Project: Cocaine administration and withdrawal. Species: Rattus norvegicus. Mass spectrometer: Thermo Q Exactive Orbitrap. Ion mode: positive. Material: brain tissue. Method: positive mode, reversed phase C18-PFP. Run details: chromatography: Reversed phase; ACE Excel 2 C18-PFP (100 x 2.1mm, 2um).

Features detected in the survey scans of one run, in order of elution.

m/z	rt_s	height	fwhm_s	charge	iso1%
682.3	200	2.9e4	3	-	-
703.6	200	2.5e4	2	-	-
701.1	200	2.2e4	3	-	-
594.3	200	3.0e4	2	-	-
683.4	200	2.7e4	3	-	-
645.4	200	2.6e4	3	-	-
702.1	200	2.4e4	3	1	70
795.0	201	3.9e4	3	-	-
175.0	201	3.5e4	19	-	-
954.0	201	2.6e4	3	-	-
644.9	201	2.5e4	4	-	-
95.3	201	7.9e4	7	-	-
796.6	201	2.2e4	2	-	-
591.2	202	3.0e4	2	1	49
613.3	202	2.9e4	2	-	-
939.7	202	2.8e4	3	-	-
939.1	202	8.0e4	3	-	-
292.2	202	4.3e4	2	-	-
791.5	202	3.2e4	3	-	-
916.8	202	2.4e4	2	-	-
546.8	203	4.2e4	2	-	-
996.8	203	3.0e4	6	-	-
244.1	203	3.8e4	3	-	-
346.3	203	2.8e4	3	-	-
195.1	204	9.0e4	45	-	-
372.2	204	6.3e4	3	-	-
355.1	204	5.6e4	2	1	28
828.5	204	3.5e4	4	-	-
817.6	204	2.7e4	5	-	-
952.6	204	2.5e4	4	-	-
901.1	204	2.2e4	3	-	-
247.2	204	8.8e4	3	1	26
263.9	204	4.7e4	3	-	-
664.9	204	3.0e4	3	-	-
469.3	205	8.1e4	3	-	-
953.2	205	3.4e4	4	-	-
726.3	205	3.0e4	3	1	37
870.2	205	3.7e4	3	-	-
871.2	205	4.3e4	3	-	-
638.2	205	2.1e4	3	-	-
298.0	206	4.0e4	5	-	-
310.1	206	3.2e4	1	-	-
632.5	206	2.7e4	4	-	-
829.4	206	2.6e4	3	-	-
688.3	206	2.2e4	4	-	-
822.3	206	2.2e4	3	-	-
335.3	207	8.4e4	2	1	15
446.9	207	8.1e4	3	-	-
606.8	207	7.0e4	4	-	-
258.2	207	5.5e4	3	-	-
602.0	207	4.1e4	3	-	-
835.4	207	3.3e4	2	-	-
427.2	207	3.1e4	5	-	-
610.9	207	2.8e4	3	-	-
337.4	207	2.8e4	4	-	-
311.2	207	2.7e4	5	-	-
758.5	207	2.6e4	5	-	-
766.3	207	2.2e4	6	-	-
657.5	207	9.4e4	3	1	41
424.2	207	6.7e4	3	-	-
313.1	207	5.7e4	4	-	-
352.2	207	5.6e4	3	-	-
600.8	207	4.8e4	2	-	-
436.9	207	4.3e4	3	-	-
709.0	207	3.6e4	4	-	-
241.0	207	3.4e4	3	-	-
746.1	207	3.4e4	5	-	-
426.2	207	3.4e4	3	-	-
580.1	207	3.0e4	3	-	-
581.1	207	2.9e4	2	1	59
82.9	207	2.7e4	4	-	-
452.1	207	2.4e4	2	-	-
926.7	207	2.4e4	3	-	-
321.2	207	2.3e4	4	-	-
449.8	207	9.6e4	3	1	42
136.2	207	9.1e4	3	-	-
602.8	207	8.7e4	2	-	-
315.0	207	7.8e4	4	-	-
605.8	207	7.7e4	3	-	-
330.8	207	7.0e4	4	-	-
447.9	207	6.3e4	2	-	-
314.3	207	6.0e4	3	-	-
579.0	207	4.8e4	3	-	-
332.1	207	4.7e4	3	-	-
468.1	207	4.3e4	3	-	-
417.2	207	3.8e4	3	1	39
318.2	207	3.6e4	5	-	-
270.0	207	3.6e4	2	-	-
767.6	207	3.4e4	3	-	-
316.1	207	3.3e4	4	-	-
381.0	207	3.2e4	3	-	-
760.7	207	2.9e4	4	1	61
878.8	207	2.8e4	3	-	-
428.3	207	2.8e4	3	-	-
756.1	207	2.8e4	4	-	-
326.5	207	2.8e4	2	-	-
611.7	207	2.7e4	2	-	-
820.2	207	2.7e4	5	-	-
702.6	207	2.7e4	3	-	-
528.5	207	2.7e4	3	-	-
564.1	207	2.6e4	3	-	-
667.8	207	2.6e4	3	-	-
444.1	207	2.5e4	3	-	-
716.9	207	2.4e4	2	-	-
438.8	207	2.3e4	2	-	-
841.5	207	2.3e4	4	-	-
271.1	207	2.2e4	3	-	-
345.3	207	2.1e4	4	-	-
737.5	208	7.8e4	2	-	-
134.3	208	6.8e4	3	-	-
359.0	208	5.7e4	2	-	-
425.2	208	4.5e4	4	-	-
331.0	208	4.3e4	4	-	-
760.1	208	4.0e4	3	-	-
311.9	208	3.9e4	5	-	-
766.9	208	3.9e4	3	-	-
607.8	208	3.8e4	3	1	59
777.9	208	3.3e4	5	-	-
358.2	208	3.2e4	4	-	-
438.0	208	2.9e4	3	-	-
434.7	208	2.7e4	3	-	-
788.5	208	2.7e4	3	-	-
137.2	208	2.6e4	8	-	-
741.7	208	2.5e4	4	1	73
592.9	208	6.3e4	3	-	-
423.2	208	5.7e4	4	-	-
240.0	208	5.5e4	4	-	-
215.1	208	4.9e4	3	-	-
249.3	208	4.6e4	3	-	-
445.0	208	4.3e4	4	-	-
415.1	208	4.1e4	3	-	-
329.9	208	3.7e4	8	-	-
849.4	208	3.5e4	3	1	75
320.1	208	2.8e4	4	-	-
435.9	208	2.7e4	2	-	-
994.7	208	2.7e4	3	-	-
353.2	208	2.5e4	3	-	-
563.0	208	2.4e4	4	-	-
880.4	208	2.4e4	3	-	-
99.1	208	2.4e4	15	-	-
592.0	208	2.3e4	3	-	-
467.4	208	2.3e4	3	-	-
985.9	208	2.3e4	5	-	-
682.7	208	2.2e4	6	-	-
329.4	209	6.5e4	6	-	-
849.9	209	4.6e4	5	-	-
394.2	209	4.2e4	1	-	-
812.4	209	3.7e4	4	-	-
320.7	209	2.9e4	5	-	-
214.0	209	8.8e4	3	-	-
289.1	209	4.3e4	3	-	-
297.2	209	2.7e4	3	-	-
809.9	209	2.6e4	3	1	53
140.2	210	3.1e4	3	-	-
260.1	210	6.3e4	3	-	-
626.5	210	4.2e4	4	-	-
117.2	210	4.1e4	4	-	-
350.1	210	2.6e4	3	-	-
626.2	210	4.9e4	3	1	32
188.0	210	4.0e4	12	-	-
718.8	210	3.8e4	3	1	53
834.7	210	3.1e4	3	-	-
710.2	210	2.6e4	4	-	-
359.7	211	6.3e4	2	-	-
218.0	211	5.9e4	6	-	-
666.7	211	3.7e4	3	-	-
878.0	211	2.4e4	2	-	-
696.3	211	8.1e4	2	1	32
348.9	211	7.9e4	3	-	-
390.3	211	7.7e4	3	1	36
95.1	211	3.7e4	7	-	-
340.2	211	3.6e4	2	-	-
299.1	211	2.7e4	8	-	-
474.2	211	2.5e4	3	-	-
212.9	212	4.7e4	4	-	-
876.7	212	3.4e4	3	-	-
226.1	212	3.1e4	3	-	-
712.0	212	3.0e4	3	-	-
888.5	212	2.4e4	3	-	-
416.4	212	6.5e4	2	1	17
208.1	212	5.5e4	3	-	-
287.1	212	3.1e4	3	-	-
610.3	212	2.8e4	3	-	-
618.7	212	2.2e4	3	-	-
206.9	213	3.9e4	10	-	-
399.3	213	3.4e4	2	1	37
824.5	213	2.3e4	3	-	-
225.1	213	2.2e4	6	-	-
345.3	213	2.2e4	3	-	-
764.6	213	7.4e4	3	-	-
343.2	213	7.4e4	2	-	-
221.0	213	4.0e4	3	-	-
344.2	213	3.9e4	3	-	-
870.6	213	3.1e4	3	-	-
995.4	213	3.1e4	4	-	-
369.3	213	2.9e4	3	-	-
346.2	213	2.9e4	3	-	-
347.3	213	2.6e4	3	-	-
468.2	213	2.3e4	2	-	-
306.2	214	6.8e4	3	1	24
496.4	214	2.9e4	3	-	-
224.1	214	4.3e4	9	-	-
372.2	214	3.0e4	3	1	38
975.2	214	2.2e4	3	-	-
935.9	215	4.8e4	3	-	-
828.8	215	9.9e4	2	-	-
370.9	215	8.2e4	2	-	-
740.4	215	6.2e4	2	1	47
381.8	215	4.8e4	2	1	20
362.4	215	3.6e4	3	-	-
690.8	215	3.4e4	2	-	-
831.4	215	2.7e4	3	-	-
917.5	215	2.4e4	1	-	-
813.1	216	6.9e4	3	-	-
304.2	216	5.4e4	4	-	-
886.4	216	3.9e4	5	-	-
748.8	216	2.7e4	2	1	37
125.2	216	2.7e4	59	-	-
786.4	216	2.2e4	3	-	-
996.6	216	2.2e4	6	-	-
896.8	216	2.2e4	5	-	-
162.1	216	6.0e4	9	-	-
438.3	216	4.7e4	2	1	33
377.3	216	4.0e4	2	-	-
421.3	216	3.0e4	3	1	36
894.6	216	2.6e4	3	-	-
518.4	216	3.7e4	5	-	-
251.1	216	2.7e4	11	-	-
789.4	216	2.7e4	3	-	-
273.2	217	4.6e4	6	-	-
682.6	217	3.5e4	3	-	-
669.1	217	3.6e4	2	-	-
352.3	218	4.5e4	2	1	36
268.0	218	3.5e4	5	-	-
235.2	218	3.1e4	3	-	-
123.1	218	2.5e4	64	-	-
394.3	218	5.3e4	3	-	-
345.2	218	5.2e4	2	-	-
121.2	219	3.6e4	9	-	-
88.2	219	2.2e4	67	-	-
384.4	219	7.3e4	2	-	-
403.9	219	5.5e4	3	-	-
460.3	219	4.6e4	3	-	-
784.3	219	4.2e4	3	1	41
206.1	219	3.4e4	11	-	-
141.2	219	3.4e4	6	-	-
669.4	219	8.2e4	3	-	-
158.2	219	2.6e4	6	-	-
369.4	219	2.3e4	4	-	-
404.4	219	2.2e4	3	-	-
837.1	220	9.6e4	3	-	-
540.4	220	4.0e4	4	-	-
963.1	220	2.2e4	2	-	-
912.8	220	3.8e4	3	-	-
443.5	220	3.2e4	3	-	-
246.1	220	2.6e4	13	-	-
270.1	220	2.2e4	7	-	-
330.1	221	6.3e4	2	-	-
318.1	221	3.8e4	4	-	-
315.3	221	2.9e4	2	-	-
312.7	221	9.4e4	3	1	32
409.1	221	6.5e4	2	-	-
477.2	221	5.6e4	3	-	-
190.1	221	4.2e4	4	-	-
432.2	221	3.5e4	3	1	47
559.7	221	3.4e4	2	1	44
403.1	221	3.2e4	4	-	-
374.2	221	3.1e4	4	-	-
314.8	221	2.9e4	3	-	-
364.2	221	2.8e4	3	1	30
326.7	221	2.6e4	3	-	-
283.0	221	2.5e4	16	-	-
938.7	221	2.3e4	2	-	-
388.2	221	2.2e4	2	-	-
385.5	221	2.1e4	2	-	-
400.1	221	9.5e4	2	-	-
430.9	221	7.1e4	2	-	-
359.2	221	6.2e4	3	-	-
416.9	221	4.5e4	2	-	-
429.3	221	4.3e4	3	-	-
363.3	221	4.2e4	3	-	-
399.1	221	4.0e4	2	-	-
395.9	221	3.8e4	2	-	-
398.0	221	3.3e4	2	-	-
990.8	221	3.2e4	3	-	-
411.1	221	3.2e4	2	-	-
557.8	221	3.0e4	2	-	-
373.1	221	3.0e4	3	-	-
458.7	221	2.5e4	2	-	-
495.2	221	2.4e4	2	-	-
322.8	221	2.4e4	5	-	-
392.0	221	2.3e4	6	-	-
327.9	221	2.3e4	2	-	-
490.0	222	9.9e4	2	1	17
416.1	222	9.7e4	2	-	-
407.1	222	7.1e4	2	-	-
394.2	222	5.6e4	2	-	-
360.2	222	5.5e4	3	-	-
289.9	222	5.2e4	3	-	-
315.8	222	4.2e4	2	-	-
321.8	222	4.1e4	2	-	-
414.4	222	3.9e4	3	-	-
408.0	222	3.8e4	2	-	-
556.8	222	3.4e4	2	-	-
467.5	222	3.2e4	3	-	-
410.0	222	3.1e4	3	-	-
474.8	222	3.1e4	2	-	-
933.7	222	3.0e4	3	-	-
466.3	222	2.7e4	2	-	-
291.0	222	2.6e4	3	-	-
282.1	222	2.5e4	6	-	-
558.9	222	2.5e4	2	-	-
932.8	222	2.5e4	5	-	-
242.1	222	2.4e4	5	-	-
358.1	222	2.4e4	4	-	-
910.6	222	2.3e4	3	-	-
536.0	222	2.3e4	5	-	-
834.5	222	2.2e4	3	-	-
794.2	222	2.2e4	4	-	-
361.2	222	7.5e4	3	-	-
998.4	222	4.8e4	5	-	-
828.4	222	4.3e4	2	1	50
311.9	222	4.3e4	2	-	-
858.2	222	4.0e4	3	-	-
864.2	222	3.4e4	3	-	-
475.4	222	2.9e4	4	-	-
297.2	222	2.9e4	5	-	-
284.1	222	2.8e4	12	-	-
941.9	222	2.5e4	5	-	-
406.3	223	7.3e4	2	-	-
377.1	223	6.6e4	3	-	-
345.2	223	6.1e4	2	-	-
425.9	223	5.2e4	3	1	33
379.1	223	4.4e4	2	1	34
346.3	223	4.1e4	2	-	-
276.2	223	3.5e4	4	-	-
482.4	223	3.3e4	2	-	-
804.7	223	2.9e4	4	-	-
925.7	223	2.5e4	3	-	-
347.3	223	2.4e4	3	-	-
989.7	223	2.2e4	4	-	-
941.2	223	2.2e4	5	-	-
695.3	223	2.2e4	2	-	-
814.6	223	2.1e4	5	-	-
378.0	223	9.4e4	3	-	-
376.1	223	6.9e4	3	-	-
562.4	223	5.5e4	2	1	41
853.0	223	3.6e4	4	-	-
832.2	223	3.3e4	3	-	-
716.2	223	2.7e4	4	-	-
375.2	223	4.0e4	4	-	-
852.4	223	3.9e4	3	-	-
960.0	223	3.5e4	5	-	-
854.3	223	3.3e4	3	1	71
909.6	223	3.3e4	2	-	-
960.6	223	3.2e4	3	-	-
927.8	223	3.0e4	3	-	-
935.3	223	3.0e4	4	1	57
250.1	223	2.9e4	3	-	-
869.6	223	2.7e4	3	-	-
951.8	223	2.2e4	3	1	63
185.2	224	9.3e4	6	-	-
900.5	224	8.7e4	2	-	-
898.6	224	5.5e4	2	1	74
890.2	224	5.4e4	2	-	-
904.8	224	3.7e4	4	1	71
781.0	224	2.7e4	2	-	-
332.2	224	2.6e4	5	-	-
841.7	224	2.6e4	3	-	-
981.0	224	2.4e4	3	-	-
923.3	224	2.3e4	3	-	-
940.5	224	2.3e4	4	-	-
911.7	224	3.6e4	3	-	-
916.3	224	2.8e4	5	-	-
954.3	224	2.2e4	2	-	-
910.1	225	3.5e4	4	-	-
785.7	225	2.7e4	4	-	-
254.2	225	2.4e4	17	-	-
584.5	225	8.1e4	2	-	-
103.2	225	4.9e4	106	-	-
329.2	225	2.7e4	5	-	-
974.5	225	2.5e4	5	-	-
874.0	225	2.4e4	2	-	-
797.5	225	2.3e4	2	-	-
962.6	225	2.3e4	3	-	-
919.1	225	2.2e4	2	-	-
313.2	226	6.8e4	2	-	-
428.3	226	6.8e4	2	-	-
447.9	226	6.8e4	2	-	-
194.1	226	6.4e4	8	-	-
504.3	226	4.4e4	2	-	-
314.2	226	3.6e4	4	-	-
89.3	226	2.5e4	63	-	-
872.4	226	2.1e4	2	1	79
436.9	226	9.1e4	2	1	43
913.7	226	2.7e4	3	-	-
271.1	226	2.2e4	14	-	-
216.1	226	3.4e4	8	-	-
272.0	226	2.9e4	7	-	-
490.1	227	5.7e4	2	-	-
